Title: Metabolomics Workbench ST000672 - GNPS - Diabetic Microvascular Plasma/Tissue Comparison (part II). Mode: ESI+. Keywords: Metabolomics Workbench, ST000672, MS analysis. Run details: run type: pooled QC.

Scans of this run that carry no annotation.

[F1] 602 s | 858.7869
(263.2357,32)
(559.4703,163)
(561.4863,1000)
(563.5037,132)
(573.4867,258)
(575.5001,52)
(585.4846,46)
(587.5023,284)
(599.5024,583)
(601.5161,98)
(823.7119,43)
(841.7256,340)

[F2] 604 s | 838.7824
(88.1140,224)
(184.0724,21)
(495.4420,12)
(523.4769,7)
(550.4805,10)
(551.5004,51)
(579.5369,19)
(779.6015,8)
(836.0933,13)
(838.7779,1000)

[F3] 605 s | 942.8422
(88.1134,228)
(89.1160,9)
(102.1283,27)
(601.5151,9)
(631.5532,7)
(942.8401,1000)

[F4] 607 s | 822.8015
(520.4432,44)
(521.4533,185)
(522.4589,408)
(523.4659,691)
(524.4738,782)
(525.4769,752)
(547.4705,266)
(548.4740,813)
(549.4780,1000)
(550.4896,245)
(551.4937,294)
(575.5023,183)
(576.5052,646)
(577.5088,889)
(578.5204,97)
(579.5241,134)
(604.5352,127)
(605.5391,203)
(805.7145,97)
(820.1132,45)

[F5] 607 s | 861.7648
(59.0636,27)
(561.4852,49)
(562.4885,96)
(563.4991,65)
(564.5034,121)
(565.5103,13)
(566.5135,9)
(573.4838,7)
(574.4919,15)
(575.5007,27)
(576.5043,47)
(577.5162,6)
(578.5156,7)
(587.4999,22)
(588.5026,48)
(589.5156,9)
(590.5191,24)
(601.5140,34)
(602.5166,105)
(603.5223,13)
(604.5278,15)
(760.5814,17)
(826.7185,8)
(843.8204,7)
(844.7384,44)
(859.0129,7)
(861.7654,1000)

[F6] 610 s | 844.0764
(184.0739,1000)
(187.1866,186)
(752.7361,559)
(826.8094,195)

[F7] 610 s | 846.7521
(237.2214,34)
(239.2369,32)
(245.2261,33)
(261.2212,36)
(263.2366,90)
(311.2572,30)
(313.2733,65)
(339.2893,33)
(523.4697,43)
(545.4539,38)
(547.4679,738)
(549.4838,1000)
(551.5018,323)
(573.4831,973)
(575.4987,843)
(577.5142,182)
(601.5142,743)
(603.5295,104)
(811.7144,114)
(829.7233,433)
(844.0486,56)
(846.7484,787)

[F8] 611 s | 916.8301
(88.1143,257)
(577.5092,8)
(601.5177,13)
(603.5310,58)
(605.5485,198)
(612.6018,11)
(615.5008,9)
(617.5037,9)
(898.8665,11)
(899.7643,42)
(913.8960,12)
(916.8269,1000)

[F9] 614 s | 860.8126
(263.2369,60)
(561.4846,859)
(563.5002,1000)
(573.4858,143)
(575.5001,631)
(577.5146,60)
(587.4999,647)
(589.5151,278)
(601.5151,860)
(603.5305,50)
(825.7290,48)
(843.7390,277)
(858.0182,40)

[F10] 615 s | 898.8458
(245.2263,34)
(261.2216,78)
(263.2369,83)
(265.2526,51)
(289.2525,32)
(337.2736,61)
(339.2893,97)
(573.4853,33)
(575.4999,304)
(577.5161,151)
(597.4846,143)
(599.4985,860)
(601.5136,1000)
(603.5284,503)
(625.5148,333)
(627.5322,64)
(863.7435,190)
(881.7516,938)
(895.9131,64)

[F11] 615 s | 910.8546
(203.1797,43)
(262.2541,127)
(264.2693,52)
(269.2271,46)
(287.2356,60)
(313.2607,34)
(327.2882,43)
(337.2733,42)
(339.2903,47)
(563.5010,165)
(575.5023,35)
(577.5178,206)
(587.5021,40)
(589.5171,1000)
(591.5349,119)
(599.4998,47)
(601.5155,90)
(603.5306,34)
(611.5007,273)
(612.6061,216)
(613.5172,191)
(623.4988,215)
(625.5182,159)
(630.6151,83)
(637.5159,176)
(651.5270,57)
(892.8456,978)
(893.7570,435)

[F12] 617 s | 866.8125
(88.1137,381)
(551.5046,23)
(579.5342,17)
(866.8105,1000)

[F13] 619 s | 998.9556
(88.1153,63)
(102.1290,29)
(116.1461,104)
(168.1150,17)
(311.2377,20)
(545.5032,100)
(545.5311,31)
(546.0067,58)
(549.4801,17)
(575.4949,24)
(631.6227,31)
(651.5314,165)
(651.5636,21)
(653.5432,132)
(671.5000,21)
(677.5645,67)
(689.6503,19)
(697.5035,59)
(699.5336,40)
(701.5980,18)
(848.7642,22)
(881.8330,23)
(881.8553,18)
(893.8466,40)
(981.8215,68)
(995.6205,26)
(995.7504,44)
(998.9596,1000)

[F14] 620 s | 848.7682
(239.2362,57)
(263.2362,69)
(265.2517,46)
(313.2726,72)
(547.4689,96)
(549.4824,741)
(551.4980,737)
(575.4979,1000)
(576.5054,33)
(576.8837,31)
(577.0718,65)
(577.5117,604)
(603.5289,500)
(813.7273,33)
(831.7388,172)
(846.0602,58)
(848.7629,568)

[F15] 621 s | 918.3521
(88.1140,297)
(612.8824,94)
(613.8885,962)
(614.8917,99)
(918.3476,1000)

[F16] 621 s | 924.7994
(203.1788,31)
(265.2520,21)
(269.2255,39)
(287.2358,59)
(295.2393,19)
(313.2538,67)
(339.2882,85)
(575.4997,66)
(577.5145,297)
(601.5142,95)
(603.5291,551)
(623.4994,43)
(625.5138,464)
(627.5294,100)
(651.5298,311)
(889.7570,38)
(907.7672,370)
(921.8426,29)
(924.7926,1000)

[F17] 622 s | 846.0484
(184.0710,425)
(546.5312,119)
(758.5699,1000)
(759.5759,187)
(828.8391,49)

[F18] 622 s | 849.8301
(548.4722,52)
(549.4860,245)
(550.4888,411)
(551.5009,415)
(552.5033,641)
(575.5002,640)
(576.5034,1000)
(577.5159,144)
(578.5186,298)
(603.5313,61)
(604.5358,150)
(832.7416,57)

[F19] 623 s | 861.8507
(184.0727,124)
(236.2390,162)
(264.2673,80)
(537.4985,113)
(551.5093,74)
(561.4841,385)
(562.4885,469)
(563.4996,364)
(564.5035,655)
(566.5278,84)
(575.4923,186)
(576.4894,148)
(576.5089,262)
(586.5911,109)
(587.4687,85)
(587.5030,209)
(587.5956,204)
(588.5031,540)
(590.5248,235)
(602.5146,99)
(603.5191,76)
(604.5338,205)
(606.5436,101)
(615.6295,112)
(760.5776,402)
(843.7559,80)
(843.8281,1000)
(844.7473,117)

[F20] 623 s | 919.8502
(88.1136,156)
(613.8879,330)
(614.8927,716)
(615.8951,316)
(919.8482,1000)

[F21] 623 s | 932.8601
(74.0983,8)
(88.1133,60)
(102.1288,170)
(603.5279,8)
(650.6426,12)
(914.8632,12)
(932.8556,1000)

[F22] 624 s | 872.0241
(184.0777,266)
(264.2703,163)
(549.4911,85)
(550.4907,213)
(572.5435,87)
(572.5773,261)
(573.4844,131)
(574.4880,258)
(574.5056,131)
(574.5716,218)
(575.5080,196)
(576.5146,240)
(589.5300,265)
(598.4520,67)
(598.4996,489)
(599.4886,133)
(599.5083,133)
(600.4954,223)
(600.5841,200)
(601.5015,267)
(601.5109,89)
(603.5237,134)
(614.6371,180)
(615.6277,90)
(784.5803,1000)
(784.6041,153)
(854.7284,159)
(854.8531,744)

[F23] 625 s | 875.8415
(239.2366,31)
(245.2261,33)
(263.2368,90)
(264.2405,45)
(265.2530,46)
(313.2742,56)
(314.2774,34)
(339.2890,48)
(340.2929,31)
(552.5055,46)
(573.4852,51)
(574.4896,96)
(575.4992,690)
(576.5024,880)
(577.5140,664)
(578.5179,854)
(579.5311,30)
(580.5322,52)
(601.5144,704)
(602.5183,1000)
(603.5336,118)
(604.5317,257)
(840.7482,102)
(858.7570,501)
(872.9887,70)

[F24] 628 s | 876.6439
(265.2529,51)
(575.5012,132)
(576.5054,70)
(577.5158,1000)
(578.5228,79)
(579.5248,149)
(602.5209,78)
(603.5311,808)
(605.5430,46)
(859.7710,123)
(873.9968,34)

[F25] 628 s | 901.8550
(263.2372,40)
(265.2527,33)
(289.2525,30)
(339.2899,56)
(340.2924,35)
(552.5048,74)
(575.5015,37)
(576.5049,63)
(577.5165,178)
(578.5197,305)
(599.5011,292)
(600.5042,518)
(601.5157,673)
(602.5185,1000)
(603.5316,575)
(604.5342,889)
(605.5486,130)
(606.5502,254)
(627.5318,167)
(628.5355,370)
(866.7643,125)
(883.8592,36)
(884.7736,715)
(898.9183,52)

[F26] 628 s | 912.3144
(203.1800,41)
(264.2656,70)
(269.2268,59)
(287.2370,80)
(327.2903,48)
(339.2861,41)
(565.5152,80)
(589.5193,65)
(591.5339,1000)
(599.4998,69)
(601.5223,36)
(602.5210,47)
(603.5365,64)
(604.5353,49)
(608.8558,34)
(609.8638,46)
(611.5037,58)
(613.5196,208)
(614.6187,67)
(615.5314,52)
(625.5168,207)
(627.5313,47)
(630.6089,34)
(632.6284,59)
(639.5279,44)
(894.8597,521)
(895.7756,228)
(912.3109,105)

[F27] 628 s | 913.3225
(264.2690,189)
(269.2250,91)
(287.2356,113)
(566.5226,106)
(590.5273,67)
(591.5327,858)
(592.5322,1000)
(608.8513,122)
(609.8653,218)
(610.8704,149)
(612.4943,68)
(612.8815,71)
(613.5197,226)
(614.5214,178)
(615.6182,99)
(625.5024,76)
(625.5305,91)
(626.5195,289)
(630.6129,132)
(632.6257,106)
(633.6337,219)
(640.5307,75)
(894.8626,459)
(895.7735,110)
(895.8591,853)
(896.7731,434)
(909.8695,84)
(913.3163,433)

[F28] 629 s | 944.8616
(88.1136,110)
(100.1137,10)
(577.5208,6)
(603.5315,16)
(927.7916,24)
(944.8560,1000)

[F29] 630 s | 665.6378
(161.1330,32)
(368.3386,38)
(369.3522,712)
(370.3556,1000)

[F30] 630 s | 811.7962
(184.0723,95)
(185.0769,8)
(538.4846,8)
(551.4938,6)
(672.6641,8)
(672.6893,5)
(738.7076,62)
(793.6858,8)
(809.1941,6)
(811.7993,1000)

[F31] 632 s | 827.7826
(184.0738,22)
(524.4781,32)
(525.4775,50)
(526.4752,19)
(551.5009,59)
(552.5031,178)
(553.5092,357)
(554.5096,244)
(580.5433,24)
(581.5363,36)
(582.5479,30)
(754.7111,12)
(827.7825,1000)

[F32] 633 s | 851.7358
(549.4858,69)
(550.4894,121)
(551.5002,546)
(552.5032,738)
(577.5153,727)
(578.5187,1000)
(580.5317,57)
(605.5470,33)
(606.5518,77)
(834.7559,52)

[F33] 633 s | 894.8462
(88.1134,158)
(551.4942,7)
(551.5258,11)
(552.5107,12)
(577.4955,15)
(577.5199,13)
(578.5203,10)
(605.5381,17)
(606.5377,6)
(614.6068,6)
(807.5619,19)
(891.9553,10)
(894.8379,1000)

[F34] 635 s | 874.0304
(184.0711,94)
(261.2174,52)
(263.2372,69)
(264.2642,65)
(265.2701,107)
(266.2749,54)
(574.4934,205)
(574.5908,95)
(575.5024,611)
(576.5052,1000)
(576.6187,82)
(577.5117,161)
(578.5193,193)
(591.5280,129)
(599.5013,285)
(599.5246,56)
(600.5054,786)
(601.5207,100)
(602.5278,218)
(758.5504,51)
(786.5973,608)
(838.7466,118)
(855.7646,62)
(856.7288,356)
(856.7593,214)
(856.8244,108)
(856.8513,75)
(856.8952,52)

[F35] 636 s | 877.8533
(265.2523,51)
(575.5006,291)
(576.5036,438)
(577.5143,754)
(578.5178,1000)
(579.5307,279)
(580.5333,404)
(603.5303,624)
(604.5344,881)
(605.5505,36)
(606.5470,85)
(860.7743,161)
(875.0004,53)

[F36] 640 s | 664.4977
(161.1353,106)
(205.1855,95)
(233.1851,76)
(367.3273,64)
(369.3557,1000)
(496.2769,111)
(608.3893,431)

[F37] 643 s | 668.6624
(147.1173,30)
(161.1325,34)
(369.3521,459)
(370.3557,1000)
(371.3589,767)

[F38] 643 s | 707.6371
(59.0637,1000)
(59.0855,31)
(88.1164,37)
(184.0788,351)
(185.0759,108)
(369.3370,38)
(369.3494,230)
(410.3783,161)

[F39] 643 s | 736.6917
(88.0771,63)
(88.1131,858)
(184.0725,41)
(431.2755,38)
(519.4377,33)
(683.5742,34)
(701.5709,57)
(719.5293,35)
(736.6934,1000)

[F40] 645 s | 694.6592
(369.3514,437)
(370.3545,1000)
(371.3578,658)
(579.5287,84)

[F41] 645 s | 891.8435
(576.5056,33)
(577.5184,134)
(578.5182,309)
(589.5165,108)
(590.5174,275)
(591.5323,498)
(592.5349,1000)
(593.5491,96)
(594.5499,162)
(603.5277,250)
(604.5342,517)
(605.5488,49)
(606.5470,102)
(617.5439,140)
(618.5525,361)
(874.7932,50)

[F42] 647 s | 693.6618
(369.3512,761)
(370.3558,1000)

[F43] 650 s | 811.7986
(184.0734,150)
(185.0746,10)
(537.5221,30)
(538.5237,57)
(551.4974,5)
(552.5073,13)
(672.6714,6)
(738.7106,62)
(751.5658,13)
(751.5931,8)
(794.7704,11)
(809.1956,8)
(811.7967,1000)

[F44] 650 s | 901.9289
(265.2530,31)
(576.5156,38)
(578.5148,33)
(599.5049,51)
(600.4977,110)
(601.5161,523)
(602.5182,1000)
(602.6251,64)
(603.5314,322)
(604.5374,668)
(628.5322,74)
(866.7593,38)
(884.7726,213)
(884.8661,36)

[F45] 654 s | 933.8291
(575.5032,32)
(576.5054,56)
(577.5192,70)
(578.5160,91)
(602.5213,34)
(603.5309,318)
(604.5342,538)
(605.5471,126)
(606.5490,215)
(631.5623,187)
(632.5652,391)
(633.5797,472)
(634.5817,1000)
(635.5894,121)
(636.5995,191)
(659.5887,103)
(660.5945,175)
(916.8290,45)

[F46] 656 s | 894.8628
(551.4988,57)
(565.5150,164)
(578.5157,53)
(579.5294,566)
(580.5308,80)
(581.5381,66)
(591.5362,103)
(592.5357,367)
(593.5426,1000)
(594.5493,297)
(595.5517,338)
(599.5048,32)
(605.5474,66)
(606.5478,239)
(607.5596,583)
(619.5668,44)
(620.5642,160)
(621.5762,650)
(635.5978,45)
(649.6065,44)

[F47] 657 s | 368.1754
(80.9509,641)
(101.0658,358)
(182.1001,961)
(238.9749,275)
(283.1372,300)
(307.9317,938)
(350.1881,1000)

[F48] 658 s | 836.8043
(184.0724,125)
(535.4974,31)
(537.5203,514)
(551.5021,90)
(563.5363,1000)
(565.5519,111)
(577.5147,187)
(591.5706,50)
(653.5972,38)
(777.5936,34)
(819.7660,126)
(836.7996,775)

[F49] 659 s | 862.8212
(561.5217,83)
(563.5361,631)
(565.5515,544)
(575.5005,141)
(577.5159,147)
(589.5524,1000)
(591.5677,64)
(603.5319,69)
(761.5808,32)
(845.7897,129)
(862.8110,949)

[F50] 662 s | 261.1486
(88.1142,209)
(98.9759,1000)
(99.9745,32)
(99.9803,127)
(101.0064,128)
(140.0019,301)
(141.0009,218)
(141.0094,57)
(141.0385,571)
(141.0501,113)
(143.0789,38)
(159.0349,586)
(160.0335,301)
(178.0972,127)
(200.0644,180)
(201.0678,90)
(201.0768,135)
(201.0988,135)

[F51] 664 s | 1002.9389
(88.1135,130)
(705.6475,6)
(1002.9352,1000)
